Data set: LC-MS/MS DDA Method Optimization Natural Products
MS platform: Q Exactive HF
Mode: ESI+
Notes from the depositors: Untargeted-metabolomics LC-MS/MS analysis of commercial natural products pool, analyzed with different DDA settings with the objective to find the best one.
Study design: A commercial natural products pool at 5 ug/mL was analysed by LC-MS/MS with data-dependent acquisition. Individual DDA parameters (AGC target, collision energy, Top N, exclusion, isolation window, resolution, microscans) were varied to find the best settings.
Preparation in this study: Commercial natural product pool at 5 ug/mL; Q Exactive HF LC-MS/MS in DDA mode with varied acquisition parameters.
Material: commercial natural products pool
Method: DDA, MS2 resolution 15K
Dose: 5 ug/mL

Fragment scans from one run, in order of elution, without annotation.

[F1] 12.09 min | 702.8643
(226.952,100),(90.977,76),(158.964,68),(362.926,5)

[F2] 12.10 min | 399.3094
(399.309,100),(218.814,13),(74.097,10),(303.321,4),(79.091,3),(209.082,3),(349.773,3),(102.914,3)

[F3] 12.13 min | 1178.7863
(226.951,100),(158.964,40),(362.926,30),(430.914,28),(90.977,26),(498.900,7),(221.800,5),(294.939,5)

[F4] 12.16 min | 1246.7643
(226.952,100),(430.914,34),(158.964,32),(362.925,31),(90.977,22),(498.901,10),(294.939,5),(303.328,5),(566.887,5)

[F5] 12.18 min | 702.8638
(226.952,100),(90.977,65),(158.964,56),(362.928,6)

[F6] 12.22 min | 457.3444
(457.350,100),(120.966,9),(184.978,7),(233.092,6),(303.319,6),(74.097,5),(144.110,4),(439.293,4),(62.982,4),(213.242,4)

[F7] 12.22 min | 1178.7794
(226.952,100),(158.964,37),(430.914,30),(362.926,28),(90.977,25),(498.901,5),(294.939,5),(566.884,4)

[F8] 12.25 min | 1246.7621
(226.952,100),(158.964,34),(430.913,30),(362.926,23),(90.977,21),(498.902,10),(294.939,6),(566.891,5)

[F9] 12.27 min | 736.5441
(74.097,100),(90.977,18),(220.793,18),(226.952,15),(158.964,14),(57.071,11),(64.978,11),(495.263,9),(650.560,6),(266.266,6),(93.030,5)

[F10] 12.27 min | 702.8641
(226.952,100),(90.977,65),(158.964,57),(362.926,5)

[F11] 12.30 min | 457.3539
(218.117,100),(218.143,67),(184.889,49),(184.980,48),(303.326,47),(217.118,35),(398.009,30)

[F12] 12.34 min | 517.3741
(517.371,100),(217.054,34),(303.324,10),(90.977,9),(405.933,6),(394.302,5)

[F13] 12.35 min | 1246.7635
(226.952,100),(158.964,31),(430.915,30),(362.926,27),(90.977,24),(303.330,8),(294.939,7),(498.902,6),(566.885,4)

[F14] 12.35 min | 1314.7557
(226.952,100),(430.914,33),(362.926,32),(158.964,26),(90.977,20),(498.902,8),(566.884,8),(294.939,6)

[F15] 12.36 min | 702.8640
(226.952,100),(90.977,68),(158.964,62),(362.926,5)

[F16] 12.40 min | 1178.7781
(226.952,100),(158.964,37),(430.914,32),(362.926,28),(90.977,24),(498.902,7),(294.938,5),(566.884,4),(303.316,3)

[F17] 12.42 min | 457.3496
(457.347,100),(184.980,6),(349.074,5),(184.888,5),(349.122,5),(227.016,4),(235.270,4),(272.295,4)

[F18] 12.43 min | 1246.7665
(226.952,100),(362.926,33),(158.964,33),(430.914,31),(90.977,20),(498.901,9),(294.940,7),(566.888,6)

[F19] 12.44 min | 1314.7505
(226.952,100),(430.914,33),(158.964,30),(362.926,30),(90.977,18),(498.899,9),(566.886,9),(294.939,6),(219.027,4)

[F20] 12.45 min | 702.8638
(226.952,100),(90.977,66),(158.964,59),(362.926,5)

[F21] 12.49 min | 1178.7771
(226.952,100),(158.964,33),(362.927,32),(430.914,32),(90.977,26),(498.900,8),(294.937,7),(217.858,6)

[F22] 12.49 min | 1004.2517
(1004.245,100),(226.951,16),(90.977,11),(158.964,8),(515.543,7),(245.819,6),(131.989,5)

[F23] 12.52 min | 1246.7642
(226.952,100),(158.964,32),(430.913,32),(362.927,29),(90.977,20),(498.900,10),(294.939,6),(566.888,5)

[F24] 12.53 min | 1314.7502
(226.952,100),(158.965,31),(430.913,30),(362.926,28),(90.977,19),(498.901,11),(294.938,6),(566.888,6),(220.211,3),(634.873,3)

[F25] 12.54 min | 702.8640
(226.952,100),(90.977,68),(158.964,59),(362.926,6)

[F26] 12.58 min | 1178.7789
(226.952,100),(158.964,36),(430.914,30),(362.927,29),(90.977,27),(294.939,6),(498.904,6),(217.831,4),(566.885,3)

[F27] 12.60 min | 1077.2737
(226.952,100),(90.977,93),(158.964,48),(297.031,40),(303.344,39),(481.544,37),(893.584,33),(449.836,30)

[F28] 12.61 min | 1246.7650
(226.952,100),(430.914,36),(158.964,34),(362.926,32),(90.977,23),(498.902,11),(566.890,7),(294.939,6)

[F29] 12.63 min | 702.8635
(226.952,100),(90.977,68),(158.964,61),(362.926,5)

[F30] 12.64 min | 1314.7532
(226.952,100),(430.914,33),(362.926,31),(158.964,29),(90.977,18),(498.901,11),(566.889,9),(294.939,6),(634.872,3)

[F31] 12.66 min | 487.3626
(487.361,100),(216.840,12),(216.866,10),(303.316,6),(147.003,4),(399.910,4),(112.070,4),(309.196,3),(156.068,3),(363.956,3)

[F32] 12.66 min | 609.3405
(609.339,100),(64.978,15),(132.987,8),(591.676,6),(147.961,5),(529.436,5),(108.050,5),(89.936,5),(259.054,5),(165.861,4)

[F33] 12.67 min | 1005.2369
(1005.237,100),(219.052,19),(226.952,14),(90.977,12),(219.075,7),(984.430,6),(274.113,6),(338.120,5),(278.876,5)

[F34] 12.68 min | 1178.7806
(226.952,100),(158.964,39),(362.926,33),(90.977,29),(430.914,29),(498.901,7),(294.940,6),(303.315,4),(566.885,3)

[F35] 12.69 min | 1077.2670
(1077.264,100),(226.952,33),(90.977,16),(158.964,12),(430.916,7),(362.929,6),(988.958,2),(269.305,2),(214.816,2),(757.192,2)

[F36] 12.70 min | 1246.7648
(226.952,100),(158.964,32),(430.913,32),(362.926,31),(90.977,22),(498.904,8),(294.939,5),(566.890,4)

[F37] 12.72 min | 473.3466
(473.346,100),(303.343,12),(64.978,11),(132.988,8),(303.302,7),(90.977,4),(421.093,4),(285.157,4),(74.097,3),(103.893,3),(404.098,3)

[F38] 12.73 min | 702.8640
(226.952,100),(90.977,74),(158.964,65),(362.926,5)

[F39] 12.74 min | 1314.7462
(226.952,100),(430.914,33),(362.926,29),(158.964,28),(90.977,17),(498.900,10),(566.889,8),(294.939,7)

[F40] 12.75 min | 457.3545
(457.349,100),(303.313,11),(184.889,8),(184.980,6),(252.968,5),(296.042,5),(74.097,4),(78.107,4),(241.831,4)

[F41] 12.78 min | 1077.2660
(1077.264,100),(226.952,74),(90.977,46),(158.964,36),(362.926,18),(430.913,12),(294.937,6),(498.900,6),(303.325,6),(556.440,5)

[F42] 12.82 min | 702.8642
(226.951,100),(90.977,70),(158.964,60),(362.925,5)

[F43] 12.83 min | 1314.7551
(226.952,100),(430.914,32),(362.926,31),(158.964,28),(90.977,20),(498.902,11),(294.939,6),(566.889,6)

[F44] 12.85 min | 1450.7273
(226.952,100),(430.913,37),(158.964,29),(362.926,28),(498.901,14),(566.891,13),(294.939,7),(634.873,6),(702.861,6)

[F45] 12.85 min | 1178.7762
(226.952,100),(158.964,35),(430.914,30),(362.926,28),(90.977,26),(498.900,7),(294.940,5),(566.886,3)

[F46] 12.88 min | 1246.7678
(226.952,100),(158.964,38),(430.914,29),(362.926,28),(90.977,23),(498.902,9),(294.939,7),(566.888,4)

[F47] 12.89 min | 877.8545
(265.963,100),(226.952,91),(129.988,79),(90.977,55),(158.964,52),(197.976,19),(362.924,15),(401.935,12),(79.105,6)

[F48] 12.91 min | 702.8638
(226.952,100),(90.977,68),(158.964,61),(362.926,6),(294.939,3)

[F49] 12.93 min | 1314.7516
(226.952,100),(430.914,34),(158.964,33),(362.927,29),(90.977,18),(498.902,13),(566.889,8),(294.939,7)

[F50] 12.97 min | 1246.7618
(226.952,100),(430.913,32),(158.964,31),(362.926,31),(90.977,22),(498.903,7),(294.939,6),(566.889,6)

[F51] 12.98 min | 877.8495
(265.962,100),(226.952,95),(129.988,66),(158.964,51),(90.977,48),(303.335,26),(197.974,18),(401.935,11),(362.926,11),(294.937,8),(159.047,6),(645.865,6)

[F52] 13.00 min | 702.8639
(226.952,100),(90.977,67),(158.964,57),(362.927,6)

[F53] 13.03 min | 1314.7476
(226.952,100),(158.964,33),(430.913,31),(362.926,27),(90.977,19),(498.900,11),(566.892,7),(294.939,6),(218.278,4),(634.872,4)

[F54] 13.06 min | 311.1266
(142.939,100),(311.125,47),(175.034,22),(303.323,6),(183.967,4),(100.081,3),(169.091,3),(126.156,3)

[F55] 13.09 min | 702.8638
(226.952,100),(90.977,62),(158.964,56),(362.926,5),(294.939,3)

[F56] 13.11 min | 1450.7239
(226.952,100),(430.914,34),(362.926,32),(158.964,27),(498.901,16),(566.889,14),(634.878,8),(294.939,6),(702.860,5),(770.842,4)

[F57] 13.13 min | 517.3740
(517.372,100),(217.056,39),(303.340,11),(66.979,7),(66.911,5),(248.175,5),(67.017,5)

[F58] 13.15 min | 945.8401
(265.962,100),(226.952,87),(129.988,60),(90.977,52),(158.964,45),(197.975,19),(362.925,17),(401.938,16),(294.938,8),(762.458,7),(333.948,6),(487.995,6),(93.859,6),(442.330,6)

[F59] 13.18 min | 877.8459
(265.962,100),(226.952,97),(129.988,75),(90.977,60),(158.964,58),(303.330,29),(197.975,20),(401.937,15),(362.925,13),(74.097,7),(62.983,7),(722.888,7),(198.957,7),(183.788,7)

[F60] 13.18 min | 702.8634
(226.951,100),(90.977,67),(158.964,61),(362.925,5)

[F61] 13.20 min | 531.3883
(531.388,100),(90.977,24),(158.964,11),(59.042,6),(226.951,4),(489.190,4),(68.021,4),(501.252,4),(328.788,3),(89.941,3)

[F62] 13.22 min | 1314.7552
(226.951,100),(430.913,32),(158.964,26),(362.926,26),(90.977,18),(498.902,11),(566.889,7),(294.938,6),(303.321,5)

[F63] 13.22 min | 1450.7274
(226.952,100),(430.914,37),(362.926,30),(158.964,30),(566.889,13),(498.901,11),(294.940,6),(634.875,6),(219.047,4),(702.855,4)

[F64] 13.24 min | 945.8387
(226.951,100),(265.962,100),(129.988,54),(158.964,49),(90.977,48),(303.324,28),(401.937,19),(197.975,16),(874.161,7),(573.398,7),(523.083,7),(302.101,6),(91.046,6)

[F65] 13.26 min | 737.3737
(737.373,100),(617.423,24),(74.097,16),(90.977,7),(226.952,5),(158.964,5),(81.928,4),(303.334,4),(81.933,2),(615.718,2),(611.609,2),(519.571,2),(320.185,2),(248.734,2)

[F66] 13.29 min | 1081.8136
(226.951,100),(265.963,62),(129.988,45),(158.965,35),(90.977,34),(362.927,17),(303.314,16),(401.936,15),(469.923,13),(430.911,11),(197.976,8),(294.939,8),(226.976,8),(226.927,6)

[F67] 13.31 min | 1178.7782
(226.951,100),(158.964,36),(362.926,28),(430.913,28),(90.977,24),(294.939,6),(498.900,6),(217.024,5),(566.888,4)

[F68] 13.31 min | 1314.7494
(226.951,100),(430.914,34),(158.964,30),(362.926,30),(90.977,19),(498.901,11),(566.886,9),(294.938,5),(217.863,5)

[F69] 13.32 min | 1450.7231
(226.951,100),(430.913,35),(362.926,31),(158.964,28),(498.901,13),(566.890,13),(634.873,7),(294.937,6),(702.863,6),(303.337,4)

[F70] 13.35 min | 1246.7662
(226.951,100),(158.964,34),(430.914,34),(362.926,28),(90.977,20),(498.901,9),(566.887,6),(294.939,5)

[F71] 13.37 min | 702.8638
(226.951,100),(90.977,68),(158.964,61),(362.926,5)

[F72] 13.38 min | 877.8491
(265.962,100),(226.952,76),(129.988,66),(90.977,53),(158.964,48),(218.998,17),(197.975,16),(362.926,10),(401.933,9),(303.323,6),(244.061,6),(129.877,5),(590.137,5),(244.091,5)

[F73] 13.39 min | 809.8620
(265.962,100),(226.952,84),(129.988,83),(90.977,59),(158.964,45),(197.975,20),(62.982,10),(331.368,5),(526.555,5),(90.107,5),(243.862,5),(201.827,5)

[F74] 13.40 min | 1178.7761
(226.952,100),(158.964,35),(430.914,27),(362.926,27),(90.977,25),(498.900,8),(294.939,5),(566.887,4),(218.273,3)

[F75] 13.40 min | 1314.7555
(226.952,100),(430.914,34),(158.964,33),(362.926,32),(90.977,18),(498.902,11),(566.891,9),(294.939,6)

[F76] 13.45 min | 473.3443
(473.345,100),(216.979,24),(132.987,12),(303.327,11),(64.978,5),(247.229,5)

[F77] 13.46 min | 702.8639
(226.951,100),(90.977,71),(158.964,63),(362.926,5)

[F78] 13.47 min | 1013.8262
(226.952,100),(265.963,83),(129.988,48),(158.964,48),(90.977,38),(362.926,24),(197.975,18),(401.936,16),(430.906,13),(223.891,8),(323.157,8),(166.173,6),(771.204,6),(90.972,5)

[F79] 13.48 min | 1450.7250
(226.952,100),(430.914,33),(362.926,29),(158.964,25),(566.888,16),(498.901,15),(634.876,7),(702.858,5),(294.939,5),(467.207,4),(226.926,4)

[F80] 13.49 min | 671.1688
(467.205,100),(355.080,27),(198.965,26),(311.090,15),(242.955,12),(399.179,9),(62.982,5),(51.910,4)

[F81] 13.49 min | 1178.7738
(226.951,100),(158.964,36),(430.914,28),(362.926,27),(90.977,22),(498.901,7),(294.939,6),(467.204,4),(566.886,3)

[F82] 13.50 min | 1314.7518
(226.951,100),(430.914,38),(158.964,35),(362.926,32),(90.977,21),(498.899,11),(566.891,9),(467.205,7),(294.939,6)

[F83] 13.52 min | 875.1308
(467.205,100),(355.080,19),(198.965,14),(311.090,11),(242.955,7)

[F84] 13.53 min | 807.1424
(467.205,100),(355.080,20),(198.965,16),(311.090,11),(242.955,8)

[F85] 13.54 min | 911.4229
(467.205,100),(198.965,29),(355.080,27),(311.090,18),(242.955,14),(303.316,4)

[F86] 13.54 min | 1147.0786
(467.205,100),(355.080,15),(603.179,12),(198.965,7),(311.091,6),(242.955,5),(303.330,3)

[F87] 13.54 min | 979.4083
(467.205,100),(198.965,28),(355.080,28),(311.088,16),(242.955,11)

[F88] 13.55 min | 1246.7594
(226.952,100),(158.964,34),(430.914,34),(362.926,32),(90.977,21),(498.902,11),(467.204,10),(294.939,6),(566.885,6),(303.315,5),(634.874,3)

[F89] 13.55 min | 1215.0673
(467.205,100),(603.179,20),(355.080,15),(303.331,6),(311.090,6),(198.965,6),(507.199,4),(242.954,4),(226.952,3)

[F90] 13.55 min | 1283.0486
(467.205,100),(603.181,19),(355.080,11),(507.195,7),(198.964,5),(311.089,5),(242.953,5),(90.977,4),(226.952,3)

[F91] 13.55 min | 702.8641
(226.951,100),(90.977,72),(158.964,66),(362.926,5),(294.939,3)
